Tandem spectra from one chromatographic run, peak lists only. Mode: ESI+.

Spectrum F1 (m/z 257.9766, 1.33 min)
moz = np.array([178.9437,196.9559,134.9572,197.9745,182.9426,198.9560,216.9776,195.2071,135.9554,150.9557,189.1653,208.1796,134.9331,255.9513,152.9511,195.9670,221.9279,177.9399,135.8883,220.0904,119.0832,162.9182])
i = np.array([100,34,30,19,14,14,11,10,10,10,10,10,9,9,9,9,9,8,8,8,8,8])

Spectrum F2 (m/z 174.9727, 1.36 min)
moz = np.array([116.0052,106.9997,146.0065,137.0025,97.9943,125.0105,174.9703,137.9989,147.0033,156.9630,107.9977,134.9790,158.0037,173.0732,108.9996,124.0231,117.0068,126.0081])
i = np.array([100,74,59,55,37,21,14,11,10,8,8,6,6,5,5,4,4,4])

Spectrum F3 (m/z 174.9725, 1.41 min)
moz = np.array([116.0047,106.9995,137.0013,146.0064,97.9948,125.0086,156.9593,117.0023,174.9728,173.0797,157.9998,111.0009,137.9997,108.9928,147.0026,131.9503,111.0764,98.9856,101.0015,141.9833,108.9201,148.0201])
i = np.array([100,51,42,40,35,22,17,12,10,9,9,5,5,5,5,4,4,4,4,4,4,4])

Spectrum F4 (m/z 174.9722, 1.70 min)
moz = np.array([116.0062,146.0061,137.0028,156.9621,174.9739,106.9993,101.0078,97.9955,116.9741,158.9547,107.9987,117.0020,147.0049,125.0127,140.9512,126.9550,128.9475,146.0340,138.9663,157.0204,155.0117,114.9739])
i = np.array([100,63,40,36,34,32,21,20,17,16,13,12,11,11,11,10,10,10,10,10,9,9])

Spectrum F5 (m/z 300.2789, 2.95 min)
moz = np.array([300.2770,220.1021,219.0990,221.1069,140.1406,263.7246,298.1334,197.1174,201.1253,204.0790,291.0776,131.0829,211.1652,221.0776,247.0943,260.1067,236.1616,145.1045,151.0452,208.1708,216.1076,166.1270])
i = np.array([100,30,28,9,9,9,9,8,6,6,6,6,6,6,6,6,6,6,6,6,6,6])

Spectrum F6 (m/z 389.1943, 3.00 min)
moz = np.array([389.1927,197.1176,387.1763,263.1272,219.0976,161.0589,277.1365,213.1192,331.1824,175.1270,223.0561,251.1248,350.1597,189.0964,373.2506,219.0082,163.0859,161.1025,193.0818,287.1454,165.0975,205.1553])
i = np.array([100,34,26,14,13,12,12,12,11,10,10,10,10,10,10,10,10,9,9,9,9,9])

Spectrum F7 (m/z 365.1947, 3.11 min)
moz = np.array([363.1774,365.1980,109.1004,345.2033,347.1807,329.1777,133.1000,271.1721,229.1193,143.0836,313.1855,107.0464,293.1089,350.2010,307.1945,215.1027,219.0674,200.1154,319.1500,136.0932,207.0997,151.0759])
i = np.array([100,93,24,22,21,20,19,17,17,17,16,16,15,15,15,15,14,14,14,13,13,13])

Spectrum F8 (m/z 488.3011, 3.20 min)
moz = np.array([488.2983,413.2743,279.1212,231.1388,179.1105,373.1696,486.2876,207.0954,113.0611,199.1561,470.2938,413.1597,486.2498,324.1691,427.2494,223.1510,468.3404,471.2765,184.0695,250.1478,303.1079,359.6605])
i = np.array([100,7,7,7,7,6,5,5,5,5,5,4,4,4,4,4,4,4,4,4,4,4])

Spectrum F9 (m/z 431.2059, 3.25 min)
moz = np.array([431.2033,429.2236,263.0983,353.1385,371.1792,351.1081,251.0838,317.1684,429.1924,412.2807,269.1664,369.2469,194.1158,109.0988,215.1417,347.2013,138.0597,286.1412,220.0934,323.1146,209.1312,224.1423])
i = np.array([100,24,16,16,15,15,14,14,13,13,13,13,12,12,11,11,11,11,11,11,10,10])

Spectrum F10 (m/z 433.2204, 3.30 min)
moz = np.array([433.2191,431.2084,430.2328,356.2047,189.0836,403.2535,230.0749,233.1250,347.1454,371.1760,315.1627,303.1598,211.0263,241.1084,285.2663,365.1353,168.0919,200.1140,291.1747,431.3025,136.0899,217.1234])
i = np.array([100,21,17,17,15,14,13,13,12,12,11,11,11,11,10,10,10,10,10,10,9,9])

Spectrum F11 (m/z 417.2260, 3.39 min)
moz = np.array([417.2255,371.1756,415.2114,245.1148,359.1779,415.1751,223.1391,157.0901,349.8317,173.1334,261.1034,348.1437,187.9512,385.1953,391.2344,163.1112,258.1082,265.1519,347.1343,160.1432,294.1314,317.1696])
i = np.array([100,22,12,12,12,11,10,10,9,9,9,9,9,9,9,8,8,8,8,8,8,8])

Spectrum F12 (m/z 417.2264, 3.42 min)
moz = np.array([417.2215,415.2085,305.1327,289.1413,199.1126,179.0643,415.1714,360.2266,203.1008,357.1901,371.1809,161.1327,414.2422,181.0521,149.0897,215.0116,314.2057,223.1389,147.0785,155.0783,190.1265,372.1991])
i = np.array([100,50,26,23,16,15,15,15,13,13,11,10,10,10,10,10,10,9,9,9,9,9])

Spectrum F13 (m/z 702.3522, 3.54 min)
moz = np.array([702.3491,638.3476,620.3341,331.1672,554.2567,231.1006,555.2668,342.1205,639.3475,389.1821,339.1634,613.3568,78.0566,460.6621,638.0140,303.1376,356.1925,699.4124,285.1084,311.1337,405.1743,265.1907])
i = np.array([100,22,17,15,13,12,12,11,11,11,11,10,10,10,10,10,10,10,9,9,9,9])

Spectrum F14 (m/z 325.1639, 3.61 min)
moz = np.array([253.1053,254.1055,323.1902,173.0630,111.0491,175.0795,107.0524,277.1596,189.0908,293.2004,283.1201,145.1011,187.1118,158.0570,179.1080,211.1132,272.1198,307.1967,117.0683,297.1225,59.0619,120.0895])
i = np.array([100,19,11,8,8,8,8,7,7,7,7,7,7,7,7,7,7,7,6,6,6,6])

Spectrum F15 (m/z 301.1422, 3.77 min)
moz = np.array([301.1420,117.0683,149.0947,241.1309,242.1250,264.0998,133.1005,299.2070,245.1231,281.1567,133.0628,240.9898,139.1099,183.1392,171.0812,235.1656,257.1488,173.0889,159.1176,221.1103,145.1028,185.1334])
i = np.array([100,15,14,13,11,9,9,9,9,8,8,8,8,8,7,7,7,7,7,7,7,7])

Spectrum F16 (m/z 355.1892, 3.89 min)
moz = np.array([355.1895,297.1801,133.1005,298.6753,337.1836,243.0999,151.0747,282.1957,295.1689,149.0340,147.0507,107.0525,339.1857,312.9163,178.0149,304.1347,293.1516,327.0677,353.1992,131.0921,181.0872,297.2152])
i = np.array([100,12,9,8,8,7,7,7,6,6,6,6,6,6,5,5,5,5,5,5,5,5])

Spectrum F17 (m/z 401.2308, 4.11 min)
moz = np.array([401.2286,359.1861,277.2126,157.1039,161.0361,399.3013,399.2084,260.1042,327.9356,160.0854,188.9841,303.1982,399.3505,399.1752,215.0703,272.2412,337.1469,357.2678,398.2574,175.0373,373.7159,184.1290])
i = np.array([100,13,8,6,6,6,5,5,5,5,5,5,5,5,5,5,5,5,5,4,4,4])

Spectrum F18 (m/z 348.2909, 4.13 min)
moz = np.array([348.2905,346.2700,345.1632,330.2790,248.1986,119.0860,215.1760,175.1478,291.1895,268.1548,189.1638,137.0962,123.1181,181.1218,295.1660,121.0992,217.1210,249.2090,311.1791,274.2227,330.1897,273.1471])
i = np.array([100,20,18,17,16,16,15,13,11,11,10,10,10,10,9,9,9,9,9,9,9,8])

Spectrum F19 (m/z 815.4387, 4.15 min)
moz = np.array([437.1909,438.1942,401.2291,403.2475,471.2473,815.4493,399.2098,398.2253,113.0674,169.0435,500.2395,435.1940,421.1437,633.1467,180.1134,322.1903,349.1395,210.1309,245.1552,400.1978,313.2047,355.1826])
i = np.array([100,24,18,18,13,10,9,8,8,8,8,7,7,7,7,7,7,7,7,7,7,6])

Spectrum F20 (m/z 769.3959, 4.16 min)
moz = np.array([437.1926,438.1967,355.1893,356.1897,439.1948,436.2769,203.1076])
i = np.array([100,23,20,8,6,5,5])

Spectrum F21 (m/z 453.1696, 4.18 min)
moz = np.array([453.1653,246.1284,419.2303,211.1477,425.7732,134.1079,323.1090,401.6682,293.0502,415.2232,110.1062,199.1138,373.0924,239.1468,450.7551,356.2599,164.0606,316.8856,385.2028,83.0108,109.0654,254.1265])
i = np.array([100,11,11,10,10,9,9,9,9,9,9,8,8,8,8,8,8,8,8,8,8,8])

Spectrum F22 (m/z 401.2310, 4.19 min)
moz = np.array([401.2291,399.2147,399.3168,390.6531,184.0667,350.1927,147.0780,220.1522,284.1277,163.1518,271.1518,394.1409,195.1124,364.2040,119.0891,274.1555,315.2191,135.0430,149.0933,247.1283,359.2079,371.2142])
i = np.array([100,18,14,14,10,10,9,9,9,9,9,9,9,9,8,8,8,8,8,8,8,8])

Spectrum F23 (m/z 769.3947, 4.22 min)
moz = np.array([437.1944,438.1969,355.1873,439.1993])
i = np.array([100,32,26,5])

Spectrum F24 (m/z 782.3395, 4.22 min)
moz = np.array([437.1935,453.1668,438.1950,782.3459,454.1713,447.2791,439.2043,382.6877,409.2027,105.0683,405.2625,251.1472,265.1584,366.2316,355.1891,225.1565,231.1297,272.1530,308.1427,145.0662,355.0891,565.7701])
i = np.array([100,26,21,10,8,6,6,6,6,5,5,5,5,5,5,5,5,5,5,5,5,5])

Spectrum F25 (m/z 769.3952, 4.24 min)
moz = np.array([437.1939,438.1974,355.1863,439.2055,356.1888])
i = np.array([100,36,20,5,5])

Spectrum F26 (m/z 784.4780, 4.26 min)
moz = np.array([437.1931,438.1968,453.1638,781.4600,313.0992,439.1942,454.1949,355.1904,622.3063,181.1192,158.9616,454.1629,773.4521,408.2571,713.2631,269.0847,556.7781,226.9430,405.2545,569.2502,676.1207,141.0692])
i = np.array([100,27,16,8,8,8,7,7,6,6,5,5,5,5,5,5,5,5,5,5,5,5])

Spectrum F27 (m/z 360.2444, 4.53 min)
moz = np.array([360.2464,271.2339,358.2067,146.0795,120.0894,151.1186,177.0548,298.1885,189.1099,180.0654,117.0812,217.1182,228.1919,215.1285,272.2575,163.1468,187.1126,287.8809,189.1701,265.2523,131.0841,175.1452])
i = np.array([100,38,37,31,29,28,28,27,26,25,25,25,25,24,24,24,24,24,22,22,21,21])

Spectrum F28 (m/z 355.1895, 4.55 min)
moz = np.array([355.1884,295.1636,296.1710,133.0730,148.0783,244.2247,291.2035,299.1880,335.2312,353.2605,270.0881,93.0747,291.0812,293.0365,90.0372,184.1040,175.1401,317.1094,211.1191,247.0320,313.1890,100.9997])
i = np.array([100,20,9,8,7,7,7,7,7,7,7,7,7,7,7,7,7,7,6,6,6,6])

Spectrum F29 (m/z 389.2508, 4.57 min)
moz = np.array([389.2499,387.2682,386.2654,285.2061,299.2217,144.1008,341.2047,386.1297,359.1212,373.2404,311.1724,271.1903,368.2567,350.9832,291.1933,323.1524,233.0535,119.0883,322.2300,257.1755,329.2432,191.1821])
i = np.array([100,27,25,12,11,9,8,8,8,8,8,7,7,7,6,6,6,6,6,6,6,6])

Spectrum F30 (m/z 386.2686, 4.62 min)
moz = np.array([386.2670,368.2538,299.2193,270.1843,300.2290,354.2383,284.1971,271.1906,298.2132,369.2657,331.2136,316.2260,304.1878,285.2033,281.1384,317.1728,148.0757,178.1316,333.1423,269.1792,342.2345,169.1057])
i = np.array([100,27,16,10,9,9,7,7,7,7,5,5,4,4,4,4,3,3,3,3,3,3])

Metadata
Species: Cyanobacteria
Mass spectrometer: maXis
Preparation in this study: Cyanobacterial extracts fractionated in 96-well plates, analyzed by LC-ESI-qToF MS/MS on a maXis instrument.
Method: LC-ESI-qToF MS/MS, maXis
Study: Cyanobacteria
